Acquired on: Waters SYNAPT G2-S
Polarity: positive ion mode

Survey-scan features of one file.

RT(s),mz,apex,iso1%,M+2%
277,116.047,1.1e3,-,-
277,133.032,9.9e2,-,-
277,241.154,9.4e2,-,-
277,262.164,7.4e2,-,-
277,238.093,6.3e2,-,-
277,246.133,5.2e2,-,-
277,220.084,5.1e2,-,-
277,170.081,4.9e2,-,-
278,363.009,1.4e3,-,-
278,305.303,9.7e2,-,-
278,483.135,5.0e2,-,-
279,364.904,1.3e3,-,-
279,225.123,1.3e3,-,-
279,164.994,8.0e2,-,-
279,212.069,7.5e2,-,-
279,780.151,6.3e2,70,-
279,134.020,4.8e2,-,-
280,444.162,2.4e3,21,-
280,198.053,2.0e3,-,-
280,348.977,9.5e2,-,-
280,218.942,8.0e2,-,-
280,404.997,7.2e2,-,-
280,288.015,7.0e2,-,-
281,617.877,2.3e3,21,50
281,421.923,2.3e3,14,30
281,323.946,1.4e3,14,47
281,512.873,1.3e3,-,-
281,178.873,9.9e2,-,-
281,574.936,9.0e2,-,-
281,227.967,8.5e2,-,-
281,414.896,7.8e2,-,-
281,212.938,7.7e2,-,-
281,798.727,6.5e2,-,-
281,429.238,6.5e2,-,-
281,565.163,5.8e2,-,-
281,126.037,5.3e2,-,-
282,764.735,1.3e3,26,67
282,695.819,9.9e2,-,-
282,813.832,9.7e2,-,-
282,602.779,8.6e2,-,-
282,568.781,7.4e2,-,-
282,519.900,6.8e2,-,-
282,594.842,6.5e2,-,-
282,372.829,6.4e2,-,-
282,506.800,5.7e2,-,-
282,800.731,5.7e2,-,-
282,815.827,5.2e2,-,-
283,770.890,1.5e3,25,41
283,692.819,1.2e3,-,-
283,296.030,9.5e2,-,-
283,806.805,6.7e2,-,-
283,514.832,6.0e2,-,-
284,483.123,6.7e2,-,-
284,504.801,5.7e2,-,-
285,140.937,8.7e2,-,-
286,669.866,6.1e2,-,-
286,678.070,5.6e2,-,-
288,470.805,6.3e2,-,-
288,484.117,5.4e2,34,-
289,286.122,1.2e3,-,-
289,580.094,5.0e2,-,-
290,139.942,6.5e2,-,-
291,346.879,9.4e2,-,-
293,729.797,1.0e3,-,-
293,225.123,8.9e2,-,-
294,764.746,5.0e2,-,-
295,798.718,5.2e2,-,-
296,399.885,1.9e3,-,-
296,610.850,1.8e3,-,-
296,764.732,1.7e3,-,-
296,789.794,1.6e3,-,-
296,666.760,1.6e3,-,-
296,791.790,1.3e3,-,-
296,612.849,1.0e3,-,-
296,766.738,9.8e2,-,-
296,392.906,9.7e2,-,-
296,668.758,9.7e2,-,-
296,451.112,9.5e2,-,-
296,568.782,8.1e2,-,-
296,604.779,7.9e2,-,-
296,514.872,6.8e2,-,-
296,662.792,6.5e2,-,-
296,571.889,6.0e2,-,-
296,465.091,6.0e2,-,-
297,756.809,1.8e3,-,-
297,212.068,1.7e3,-,-
297,179.982,1.6e3,-,-
297,758.809,1.2e3,-,-
297,316.920,9.7e2,-,-
297,375.936,8.0e2,-,-
297,294.928,7.2e2,-,-
297,250.983,6.4e2,-,-
297,193.998,5.5e2,-,-
299,560.856,1.1e3,-,-
299,462.880,9.6e2,-,-
299,293.030,9.3e2,-,-
299,444.161,8.9e2,-,-
299,658.833,8.3e2,-,-
299,178.873,7.8e2,-,-
299,216.977,7.5e2,-,-
299,174.112,5.1e2,-,-
300,194.129,9.0e2,-,-
300,279.110,8.3e2,-,-
301,284.331,8.1e2,-,-
301,459.475,7.0e2,-,-
302,182.058,2.5e3,-,-
302,267.110,2.4e3,19,-
302,514.533,1.4e3,32,-
302,684.201,8.7e2,-,-
302,250.035,8.6e2,-,-
302,705.135,5.6e2,-,-
303,239.139,2.7e3,20,-
303,779.149,9.3e2,-,-
303,486.501,9.1e2,-,-
303,781.148,8.5e2,-,-
303,261.048,7.3e2,-,-
303,202.935,6.9e2,-,-
303,625.847,5.7e2,-,-
303,206.102,5.4e2,-,-
303,182.080,5.0e2,-,-
303,122.071,5.0e2,-,-
303,226.084,4.9e2,-,-
304,199.108,1.6e3,-,-
304,458.472,1.4e3,-,-
304,271.060,1.1e3,-,-
304,242.079,9.1e2,-,-
304,240.268,6.4e2,-,-
304,227.129,5.8e2,-,-
304,705.128,5.3e2,64,-
305,527.874,1.6e3,23,68
305,205.998,1.4e3,-,-
305,690.844,1.1e3,-,-
305,692.841,7.2e2,-,-
305,137.071,6.0e2,-,-
305,209.117,4.9e2,-,-
305,380.998,4.9e2,-,-
305,497.126,4.9e2,-,-
306,427.136,2.8e3,23,11
306,348.930,2.2e3,-,-
306,262.164,2.2e3,11,-
306,145.049,1.8e3,-,-
306,185.960,1.4e3,-,-
306,511.899,1.1e3,-,-
306,212.079,9.8e2,-,-
306,264.998,9.2e2,-,-
306,414.006,8.1e2,-,-
306,780.150,7.9e2,-,-
306,439.171,6.3e2,-,-
306,337.089,6.2e2,-,-
306,268.300,5.4e2,-,-
306,758.222,5.4e2,-,-
306,104.070,5.3e2,-,-
306,433.114,5.2e2,-,-
306,293.062,4.8e2,-,-
307,241.155,2.1e3,15,-
307,228.145,1.4e3,-,-
307,326.948,8.8e2,-,-
307,188.128,7.9e2,-,-
307,674.869,7.5e2,-,-
307,341.026,7.4e2,-,-
307,434.187,6.1e2,-,-
307,513.895,5.9e2,-,-
307,255.074,5.8e2,-,-
307,262.037,5.8e2,-,-
307,363.095,5.1e2,-,-
307,123.044,4.8e2,-,-
308,213.098,2.7e3,-,-
308,248.149,1.6e3,21,-
308,325.138,1.1e3,-,-
308,539.019,8.2e2,-,-
308,340.103,6.3e2,-,-
308,136.076,5.9e2,-,-
308,451.961,5.5e2,-,-
308,162.055,5.2e2,-,-
308,416.041,4.9e2,-,-
308,685.203,4.9e2,-,-
308,206.045,4.9e2,-,-
308,489.920,4.9e2,-,-
309,130.086,2.6e3,17,-
309,414.003,1.1e3,-,-
309,489.914,5.2e2,-,-
311,487.062,2.3e3,23,-
312,108.011,1.7e3,-,-
312,240.053,8.3e2,-,-
312,141.066,7.4e2,-,-
312,163.978,6.6e2,-,-
312,227.043,6.4e2,-,-
312,212.103,5.1e2,-,-
313,127.039,1.4e3,-,-
313,458.179,6.5e2,-,-
314,373.274,1.3e3,29,-
314,204.134,6.3e2,-,-
314,130.050,6.1e2,-,-
314,240.160,4.9e2,-,-
315,185.960,2.3e3,-,-
315,211.069,2.0e3,-,-
315,325.052,1.1e3,-,-
315,241.118,7.3e2,-,-
315,311.159,6.8e2,-,-
315,363.009,5.2e2,-,-
315,148.004,5.0e2,-,-
316,349.966,1.6e3,-,-
316,249.025,1.1e3,-,-
316,261.082,1.0e3,-,-
316,239.099,6.2e2,-,-
316,486.504,5.0e2,-,-
317,120.966,2.1e3,-,-
317,344.984,1.5e3,-,-
317,397.055,1.3e3,-,-
317,306.985,1.2e3,-,-
317,361.050,8.8e2,-,-
317,262.981,7.7e2,-,-
317,276.093,7.3e2,-,-
317,286.972,5.1e2,-,-
318,366.975,1.4e3,-,-
318,685.960,7.7e2,-,-
318,590.994,6.4e2,-,-
318,703.975,6.3e2,42,-
318,767.965,6.1e2,-,-
318,603.959,5.6e2,-,-
318,654.959,5.4e2,-,-
318,490.960,4.8e2,-,-
319,784.976,2.5e3,26,-
319,759.979,1.2e3,55,-
319,818.973,1.1e3,-,-
319,218.087,5.9e2,-,-
319,572.962,5.6e2,-,-
319,755.000,5.6e2,-,-
319,828.993,5.1e2,-,-
320,226.045,1.9e3,-,-
320,677.975,1.7e3,-,-
320,636.974,1.3e3,41,-
320,718.976,1.2e3,-,-
320,800.982,1.1e3,-,-
320,494.036,1.0e3,-,-
320,773.000,9.7e2,-,-
320,813.998,8.2e2,57,-
320,731.992,7.8e2,-,-
320,736.967,7.7e2,-,-
320,508.992,7.5e2,-,-
320,664.995,7.0e2,-,-
320,500.991,6.9e2,-,-
320,690.994,5.9e2,-,-
320,672.997,5.1e2,-,-
321,720.007,1.1e3,54,-
321,761.515,1.1e3,-,-
321,836.541,1.0e3,-,-
321,830.995,7.4e2,76,-
321,846.019,6.9e2,-,-
321,789.990,6.6e2,66,-
321,842.485,6.1e2,-,-
321,740.043,6.1e2,-,-
321,678.478,5.7e2,-,-
322,720.014,1.3e3,48,-
322,420.057,5.8e2,-,-
323,816.058,5.9e2,-,-
323,488.049,5.3e2,-,-
325,810.001,2.7e3,79,-
325,324.040,2.2e3,-,-
325,793.509,2.0e3,-,-
325,570.048,1.9e3,-,-
325,595.973,1.8e3,22,-
325,126.022,1.7e3,-,-
325,652.054,1.1e3,-,-
325,841.983,1.1e3,-,-
325,734.055,8.7e2,-,-
325,746.998,6.8e2,-,-
325,256.067,6.4e2,-,-
326,752.507,1.5e3,-,-
326,513.970,9.2e2,41,-
326,185.959,8.6e2,-,-
326,669.471,7.7e2,-,-
326,628.471,7.3e2,-,-
326,799.050,5.1e2,-,-
326,710.472,4.8e2,-,-
327,203.052,2.2e3,-,-
327,185.029,2.1e3,-,-
327,456.964,1.2e3,-,-
327,472.151,1.1e3,-,-
327,554.153,8.9e2,-,-
327,614.177,7.3e2,-,-
327,591.003,6.9e2,-,-
327,349.035,6.1e2,-,-
327,649.992,5.8e2,-,-
327,527.005,5.3e2,-,-
327,502.023,5.1e2,-,-
327,595.043,5.0e2,-,-
328,292.959,2.4e3,-,-
328,359.030,2.3e3,-,-
328,620.970,2.2e3,21,-
328,538.967,2.2e3,-,-
328,263.073,1.6e3,-,-
328,226.143,1.4e3,-,-
328,397.056,1.3e3,-,-
328,605.036,1.3e3,-,-
328,532.172,1.1e3,-,-
328,119.008,1.1e3,-,-
328,315.053,1.0e3,-,-
328,374.962,9.6e2,-,-
328,561.061,8.8e2,-,-
328,627.020,7.9e2,-,-
328,338.019,7.3e2,-,-
328,725.069,7.0e2,-,-
328,202.055,6.5e2,-,-
328,807.070,5.6e2,-,-
328,433.139,5.5e2,-,-
328,270.131,5.3e2,-,-
328,135.003,5.0e2,-,-
329,248.149,1.9e3,-,-
329,489.143,9.5e2,-,-
329,379.120,9.1e2,-,-
329,370.049,8.4e2,-,-
329,433.144,5.5e2,-,-
330,467.162,2.2e3,-,-
330,242.051,1.7e3,-,-
330,239.139,1.1e3,-,-
330,481.150,1.0e3,-,-
330,249.024,9.1e2,-,-
330,511.035,6.8e2,-,-
330,299.071,5.8e2,-,-
330,150.055,5.6e2,-,-
330,361.049,5.6e2,-,-
330,144.927,5.0e2,-,-
330,201.025,4.9e2,-,-
330,136.940,4.8e2,-,-
331,141.066,1.8e3,-,-
331,174.014,1.7e3,-,-
331,251.136,1.4e3,-,-
331,344.992,1.2e3,-,-
331,248.098,1.1e3,-,-
331,158.019,1.1e3,-,-
331,277.998,7.2e2,-,-
331,144.047,7.1e2,-,-
331,195.996,6.1e2,-,-
331,206.040,5.7e2,-,-
331,258.131,4.9e2,-,-
332,180.990,2.2e3,-,-
332,219.035,2.0e3,12,-
332,218.051,1.1e3,-,-
332,262.993,9.9e2,-,-
332,263.136,9.2e2,-,-
332,116.992,8.1e2,-,-
332,274.027,6.2e2,-,-
332,206.045,5.5e2,-,-
333,192.024,2.1e3,-,-
333,309.141,8.7e2,-,-
333,196.964,7.5e2,-,-
333,162.014,7.1e2,-,-
333,267.109,7.0e2,-,-
333,166.084,7.0e2,-,-
333,207.999,5.9e2,-,-
333,114.055,5.9e2,-,-
334,325.139,1.5e3,26,-
334,233.063,1.3e3,-,-
334,235.009,8.4e2,-,-
334,347.126,8.4e2,-,-
334,208.106,5.8e2,-,-
335,226.116,2.2e3,-,-
335,174.087,1.2e3,-,-
335,779.149,1.2e3,-,-
335,242.090,8.8e2,-,-
335,266.175,7.6e2,-,-
335,515.535,7.0e2,-,-
335,369.105,6.2e2,-,-
335,245.148,5.6e2,-,-
335,276.144,5.6e2,-,-
336,779.145,6.7e2,-,-
336,780.141,6.5e2,64,40
336,333.019,5.2e2,-,-
336,190.045,5.2e2,-,-
336,331.040,5.0e2,-,-
337,220.069,7.8e2,-,-
337,139.123,5.8e2,-,-
337,411.137,5.1e2,-,-
337,317.122,4.9e2,-,-
338,411.161,2.7e3,20,-
338,227.127,1.0e3,23,-
338,311.036,1.0e3,-,-
338,209.117,8.2e2,-,-
338,337.089,8.2e2,-,-
338,780.151,6.3e2,66,41
338,461.107,6.0e2,-,-
338,705.130,6.0e2,55,-
338,348.993,5.5e2,-,-
338,167.117,5.3e2,-,-
339,427.135,1.4e3,17,-
339,176.128,1.0e3,-,-
339,431.094,9.0e2,-,-
341,293.063,1.6e3,-,-
341,236.148,8.8e2,-,-
341,307.137,5.5e2,-,-
342,157.060,2.3e3,-,-
342,378.982,2.2e3,-,-
342,164.995,2.0e3,-,-
342,111.055,1.8e3,-,-
342,687.051,1.4e3,-,-
342,671.076,1.3e3,-,-
342,199.021,1.1e3,-,-
342,649.095,1.1e3,-,-
342,256.069,8.4e2,-,-
